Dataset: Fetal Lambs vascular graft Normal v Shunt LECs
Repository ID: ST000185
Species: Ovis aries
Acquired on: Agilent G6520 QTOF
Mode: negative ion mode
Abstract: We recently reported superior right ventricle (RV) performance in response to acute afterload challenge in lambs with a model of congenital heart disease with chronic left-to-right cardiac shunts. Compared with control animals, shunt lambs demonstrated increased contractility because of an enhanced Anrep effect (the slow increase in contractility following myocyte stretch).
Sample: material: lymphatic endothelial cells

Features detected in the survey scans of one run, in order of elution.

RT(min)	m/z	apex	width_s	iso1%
2.70	445.185	1.5e3	18	-
2.70	280.050	1.4e3	10	-
2.70	306.220	1.3e3	26	-
2.70	494.931	1.2e3	13	-
2.70	783.000	1.2e3	28	-
2.70	1186.150	1.1e3	35	-
2.70	129.054	1.1e3	33	-
2.70	755.983	1.0e3	22	-
2.70	998.014	9.8e2	22	-
2.70	173.078	9.1e2	21	-
2.72	241.074	1.4e3	18	-
2.72	440.934	1.1e3	8	-
2.73	944.936	1.4e3	5	-
2.73	794.952	1.3e3	6	-
2.73	844.942	1.1e3	9	-
2.73	894.944	8.9e2	7	-
2.77	243.968	1.5e3	18	-
2.77	438.857	1.4e3	22	-
2.77	744.951	1.3e3	5	-
2.77	694.954	1.2e3	7	-
2.77	303.989	1.1e3	9	-
2.77	170.833	1.0e3	42	-
2.77	223.022	9.5e2	6	-
2.77	486.939	9.4e2	19	-
2.78	412.852	1.2e3	6	-
2.78	161.003	9.8e2	15	-
2.78	189.002	9.6e2	32	-
2.78	172.830	9.6e2	30	-
2.78	122.969	8.9e2	10	-
2.80	241.216	1.2e3	7	-
2.80	323.008	1.2e3	19	-
2.80	264.158	1.1e3	11	-
2.80	295.226	1.1e3	6	-
2.80	241.069	1.1e3	7	-
2.80	256.089	1.0e3	12	-
2.82	644.960	9.3e2	8	-
2.82	194.985	8.4e2	6	-
2.85	180.996	1.1e3	12	-
2.85	396.218	1.0e3	30	-
2.85	484.941	1.0e3	33	-
2.85	164.999	9.9e2	8	-
2.85	342.960	9.2e2	13	-
2.85	594.965	9.0e2	10	-
2.85	444.954	8.6e2	13	-
2.87	285.102	1.0e3	9	-
2.87	256.093	8.5e2	23	-
2.88	235.180	1.3e3	62	-
2.90	544.964	1.1e3	28	-
2.90	445.194	1.1e3	7	-
2.90	241.972	8.5e2	48	-
2.90	420.879	8.2e2	8	-
2.92	406.864	1.2e3	15	-
2.92	414.823	1.1e3	19	-
2.92	122.967	9.9e2	45	-
2.92	424.837	9.4e2	19	-
2.93	216.924	1.4e3	37	-
2.93	252.903	1.3e3	25	-
2.93	173.958	1.1e3	22	-
2.93	249.150	9.8e2	10	-
2.93	130.991	9.1e2	22	-
2.95	194.879	1.7e3	10	-
2.97	249.978	1.2e3	13	-
2.97	288.977	9.0e2	13	-
3.00	203.006	1.7e3	8	-
3.00	420.868	9.2e2	7	-
3.00	156.949	8.6e2	30	-
3.00	176.984	8.2e2	9	-
3.02	412.845	1.3e3	57	-
3.02	422.848	8.5e2	14	-
3.03	241.216	1.3e3	25	-
3.03	286.980	9.4e2	6	-
3.03	176.988	8.5e2	10	-
3.05	256.899	1.2e3	33	-
3.05	391.014	8.1e2	13	-
3.07	304.987	1.6e3	30	-
3.07	194.882	1.4e3	8	-
3.07	293.189	1.0e3	22	-
3.07	380.975	8.2e2	16	-
3.08	968.996	1.2e3	11	-
3.08	297.248	1.1e3	10	-
3.08	186.967	9.8e2	6	-
3.08	209.006	9.5e2	85	-
3.10	436.860	1.2e3	18	-
3.10	101.024	8.5e2	30	-
3.10	223.022	8.2e2	9	-
3.12	365.022	9.8e2	14	-
3.12	246.045	8.3e2	16	-
3.12	1006.030	8.1e2	8	-
3.15	285.102	1.1e3	10	-
3.15	233.045	1.1e3	31	-
3.17	342.963	1.0e3	29	-
3.18	202.986	1.7e3	15	-
3.20	165.002	1.1e3	31	-
3.20	391.018	9.4e2	10	-
3.20	286.974	8.7e2	12	-
3.22	277.202	1.3e3	25	-
3.23	230.985	1.3e3	41	-
3.23	130.993	1.1e3	10	-
3.25	135.971	1.6e3	45	-
3.25	218.928	1.4e3	22	-
3.25	295.230	9.7e2	21	-
3.25	246.048	9.2e2	8	-
3.25	394.843	8.9e2	47	-
3.25	232.925	8.7e2	27	-
3.27	187.007	1.6e3	6	-
3.27	486.941	9.4e2	20	-
3.28	285.098	1.4e3	39	-
3.28	241.219	1.2e3	10	-
3.28	233.041	1.2e3	9	-
3.28	470.894	9.9e2	11	-
3.28	185.155	9.9e2	20	-
3.30	426.134	8.5e2	22	-
3.30	89.024	8.3e2	93	-
3.33	201.111	1.3e3	9	-
3.33	424.843	9.8e2	29	-
3.33	473.255	8.6e2	11	-
3.35	311.173	1.8e3	19	-
3.35	406.863	1.3e3	75	-
3.35	780.033	1.0e3	26	-
3.35	1176.233	8.6e2	89	-
3.35	416.807	8.4e2	23	48
3.37	321.210	1.3e3	21	-
3.37	351.224	1.1e3	19	-
3.37	395.242	8.8e2	7	-
3.38	61.989	1.0e3	14	-
3.38	122.969	9.0e2	7	-
3.40	269.249	8.9e2	13	-
3.40	498.877	8.9e2	59	-
3.42	319.231	1.4e3	56	-
3.42	249.976	1.2e3	29	-
3.42	496.882	8.3e2	10	-
3.42	381.230	8.2e2	13	-
3.43	408.861	1.4e3	23	-
3.43	130.992	1.3e3	33	-
3.43	544.959	9.6e2	8	-
3.43	194.982	9.0e2	13	-
3.45	272.063	1.5e3	54	-
3.45	180.995	1.3e3	14	-
3.45	908.052	9.7e2	46	-
3.45	173.958	8.2e2	18	-
3.47	414.818	1.0e3	12	-
3.48	256.899	1.3e3	22	-
3.48	297.244	9.0e2	19	-
3.48	363.009	8.5e2	66	-
3.50	250.018	8.1e2	12	-
3.52	134.874	8.7e2	36	-
3.53	218.926	1.4e3	18	-
3.53	381.372	1.1e3	15	-
3.53	1032.982	9.8e2	39	-
3.53	223.021	9.2e2	27	-
3.53	422.852	9.1e2	25	-
3.53	1036.068	8.6e2	60	-
3.53	1006.024	8.3e2	26	-
3.55	182.964	1.8e3	38	-
3.55	170.833	1.2e3	60	-
3.55	246.045	1.1e3	8	-
3.55	220.926	1.0e3	63	-
3.55	470.894	9.6e2	7	-
3.55	286.976	9.3e2	38	-
3.57	323.010	1.2e3	34	-
3.57	391.014	1.1e3	37	-
3.57	168.836	8.7e2	84	-
3.57	482.939	8.7e2	7	-
3.58	193.030	1.8e3	8	-
3.58	279.165	1.2e3	11	-
3.58	277.198	9.7e2	12	-
3.58	434.883	9.0e2	10	-
3.58	317.081	8.4e2	12	-
3.60	280.236	1.3e3	53	-
3.60	349.209	1.2e3	11	-
3.60	984.995	1.2e3	29	-
3.60	256.896	1.0e3	7	-
3.60	351.228	1.0e3	15	-
3.60	342.959	9.8e2	36	-
3.63	305.218	1.8e3	95	-
3.63	408.859	1.6e3	20	-
3.63	436.861	1.2e3	9	-
3.63	326.186	1.1e3	17	-
3.63	426.129	1.0e3	55	-
3.63	544.966	9.0e2	11	-
3.63	127.003	8.5e2	29	-
3.63	301.219	8.3e2	14	-
3.65	249.978	1.2e3	6	-
3.65	177.039	9.2e2	15	-
3.67	121.034	1.5e3	67	-
3.67	194.939	1.3e3	10	-
3.67	402.975	9.7e2	70	-
3.68	438.855	1.3e3	97	-
3.68	353.341	1.0e3	18	-
3.70	196.877	1.5e3	14	-
3.70	283.068	1.0e3	9	-
3.70	396.220	8.8e2	48	-
3.72	807.990	1.0e3	48	-
3.73	361.007	9.3e2	5	-
3.73	266.151	8.8e2	16	-
3.75	252.904	1.4e3	26	-
3.75	445.186	1.3e3	31	-
3.75	428.130	8.9e2	27	-
3.75	241.219	8.7e2	8	-
3.75	444.936	8.6e2	15	-
3.75	174.955	8.5e2	8	-
3.77	881.024	1.4e3	100	-
3.77	313.036	1.2e3	9	-
3.77	187.094	9.4e2	26	-
3.77	246.045	8.8e2	16	-
3.78	325.309	1.1e3	20	-
3.78	303.990	9.8e2	77	-
3.78	486.943	8.2e2	19	-
3.80	164.999	1.2e3	18	-
3.80	249.974	1.1e3	27	-
3.82	278.943	1.2e3	9	-
3.82	365.017	9.5e2	35	-
3.83	285.100	1.4e3	20	-
3.83	196.875	1.3e3	44	-
3.83	295.228	1.1e3	19	-
3.85	194.881	1.7e3	55	-
3.85	908.052	1.2e3	250	-
3.85	277.196	9.1e2	9	-
3.85	416.807	8.8e2	14	-
3.87	216.925	1.4e3	118	-
3.87	177.040	9.3e2	19	-
3.88	186.967	8.6e2	15	-
3.90	194.936	1.5e3	36	-
3.90	223.024	8.5e2	24	-
3.90	440.856	8.2e2	6	-
3.93	468.893	1.1e3	15	-
3.95	408.866	1.3e3	7	-
3.95	170.833	1.1e3	18	-
3.95	544.963	1.0e3	41	-
3.95	263.994	8.9e2	55	-
3.95	352.852	8.2e2	27	-
3.97	135.970	1.3e3	20	-
3.97	984.993	1.2e3	25	-
3.97	101.025	1.0e3	53	-
3.98	203.020	1.3e3	9	-
3.98	414.820	1.1e3	19	-
4.02	202.987	1.6e3	18	-
4.02	230.986	1.6e3	24	-
4.02	323.010	1.2e3	32	-
4.02	422.849	1.1e3	17	-
4.02	391.013	9.0e2	32	-
4.02	342.964	8.8e2	8	-
4.02	330.978	8.4e2	22	-
4.03	280.991	1.2e3	5	-
4.03	1008.018	1.2e3	19	-
4.03	361.010	1.1e3	36	-
4.05	182.963	1.6e3	25	-
4.05	276.946	1.4e3	36	-
4.05	243.968	1.4e3	115	-
4.05	396.220	9.5e2	41	-
4.05	256.901	9.3e2	8	-
4.05	1032.983	9.1e2	43	-
4.07	380.254	1.5e3	20	-
4.07	243.966	1.2e3	15	-
4.07	401.238	1.0e3	24	-
4.07	365.021	1.0e3	20	-
4.07	424.847	8.7e2	11	-
4.08	256.898	1.4e3	40	-
4.08	367.245	1.4e3	17	-
4.08	278.945	1.2e3	20	-
4.12	410.858	1.4e3	14	-
4.13	408.860	1.5e3	66	-
4.13	297.152	1.1e3	42	-
4.13	293.184	9.8e2	8	-
4.13	246.044	8.6e2	13	-
4.13	160.915	8.3e2	56	-
4.15	158.918	9.7e2	24	-
4.17	365.265	1.5e3	27	-
4.17	235.180	1.5e3	22	-
4.17	272.064	9.9e2	16	-
4.17	396.841	8.9e2	54	-
4.17	222.025	8.8e2	14	-
4.20	297.267	1.7e3	4	-
4.20	434.875	1.0e3	16	-
4.20	286.273	1.0e3	22	-
4.22	807.990	1.2e3	220	-
4.22	198.067	1.1e3	26	-
4.22	180.999	1.0e3	14	-
4.22	223.021	8.7e2	15	-
4.23	323.247	1.2e3	6	-
4.25	304.991	1.3e3	6	-
4.25	272.061	1.1e3	12	-
4.27	121.032	1.7e3	158	-
4.27	233.045	1.5e3	61	-
4.27	235.182	1.1e3	8	-
4.27	218.929	1.0e3	28	-
4.27	434.882	9.0e2	14	-
4.28	252.098	1.0e3	13	-
4.30	265.145	1.8e3	17	-
4.30	304.987	1.3e3	7	-
4.30	220.923	9.4e2	32	-
4.30	241.973	8.6e2	27	-
4.30	486.942	8.3e2	12	-
4.32	170.833	1.4e3	164	-
4.32	339.208	1.3e3	8	-
4.32	484.936	8.5e2	8	-
4.32	342.958	8.2e2	17	-
4.33	176.046	1.6e3	10	-
4.33	984.995	1.4e3	68	-
4.33	186.966	1.0e3	13	-
4.35	410.850	1.3e3	6	-
4.35	176.985	1.0e3	24	-
4.37	440.849	9.6e2	18	-
4.38	277.206	1.1e3	16	-
4.38	330.979	9.0e2	17	-
4.40	121.031	1.4e3	12	-
4.40	165.000	1.1e3	46	-
4.40	1176.235	1.1e3	28	-
4.40	223.024	1.1e3	25	-
4.40	473.239	1.0e3	10	-
4.40	416.805	8.9e2	15	-
4.42	295.229	1.8e3	63	-
4.42	304.988	1.5e3	37	-
4.42	436.862	1.2e3	40	-
4.42	323.007	9.7e2	11	-
4.42	130.993	9.7e2	19	-
4.43	194.882	1.6e3	39	-
4.43	339.204	1.4e3	26	-
4.43	177.040	1.0e3	15	-
4.43	232.926	9.9e2	8	-
4.45	252.904	1.4e3	22	-
4.47	337.233	1.6e3	29	-
4.47	285.100	1.4e3	30	-
4.47	276.948	1.4e3	30	-
4.47	388.816	8.7e2	9	-
4.48	233.043	1.6e3	18	-
4.48	253.219	9.2e2	27	-
4.50	339.207	1.7e3	8	-
4.50	280.237	1.6e3	41	-
4.50	410.853	1.4e3	16	-
4.50	130.991	1.1e3	12	-
4.50	414.821	1.0e3	23	-
4.50	420.854	8.2e2	13	-
4.50	299.253	8.1e2	19	-
4.52	605.997	1.7e3	242	-
4.52	220.929	8.9e2	11	-
4.52	440.858	8.5e2	8	-
4.52	486.946	8.4e2	20	-
4.53	436.865	1.1e3	10	44
4.53	498.882	9.0e2	9	-
4.55	278.944	1.3e3	33	-
4.55	422.847	1.1e3	20	-
4.55	209.006	8.2e2	21	-
4.57	293.187	1.2e3	23	-
4.57	218.925	1.2e3	29	-
4.57	177.044	1.0e3	7	-
4.57	418.888	8.5e2	15	-
4.57	262.930	8.3e2	17	-
4.60	180.997	9.1e2	12	-
4.62	252.903	1.4e3	79	-
4.62	171.102	1.4e3	15	-
4.62	319.231	1.3e3	61	-
4.62	194.937	1.2e3	43	-
4.62	186.965	1.1e3	10	-
4.62	177.040	1.0e3	20	-
4.62	342.960	9.1e2	22	-
4.63	201.112	1.7e3	18	-
4.63	691.976	1.1e3	37	-
4.63	544.962	9.4e2	23	-
4.65	311.174	1.5e3	9	-
4.65	280.988	1.3e3	17	-
4.65	208.073	1.1e3	9	-
4.65	691.975	1.1e3	42	-
4.67	969.004	1.3e3	96	-
4.67	1016.988	1.1e3	26	-
4.67	232.923	1.1e3	37	-
4.67	152.038	8.3e2	17	-
4.68	396.215	9.6e2	23	-
4.68	286.972	9.0e2	7	-
4.70	233.047	1.5e3	4	-
4.70	253.215	1.2e3	10	-
4.70	323.007	1.0e3	8	-
4.70	134.974	9.9e2	26	-
4.70	249.153	8.6e2	23	-
4.70	365.014	8.4e2	21	-
4.72	232.925	1.2e3	16	-
4.72	293.181	1.1e3	8	-
4.73	194.885	1.5e3	15	-
4.73	249.974	1.2e3	23	-
4.73	406.862	9.9e2	9	-
4.73	468.897	8.7e2	12	-
4.75	208.070	1.4e3	23	-
4.75	410.850	1.2e3	17	-
4.75	412.832	1.0e3	7	-
4.78	256.900	1.2e3	16	-
4.78	258.919	9.5e2	10	-
4.78	434.878	9.3e2	28	-
4.80	339.199	1.1e3	19	-
4.80	223.021	8.7e2	6	-
4.82	180.995	1.2e3	26	-
4.82	152.036	8.4e2	15	-
4.82	330.982	8.4e2	14	-
4.83	410.855	1.4e3	22	-
4.85	305.220	1.6e3	17	-
4.85	280.984	1.2e3	13	-
4.85	269.238	1.2e3	5	-
4.85	185.153	9.8e2	24	-
4.85	280.237	9.5e2	10	-
4.85	416.809	9.0e2	44	43
4.85	239.125	8.8e2	15	-
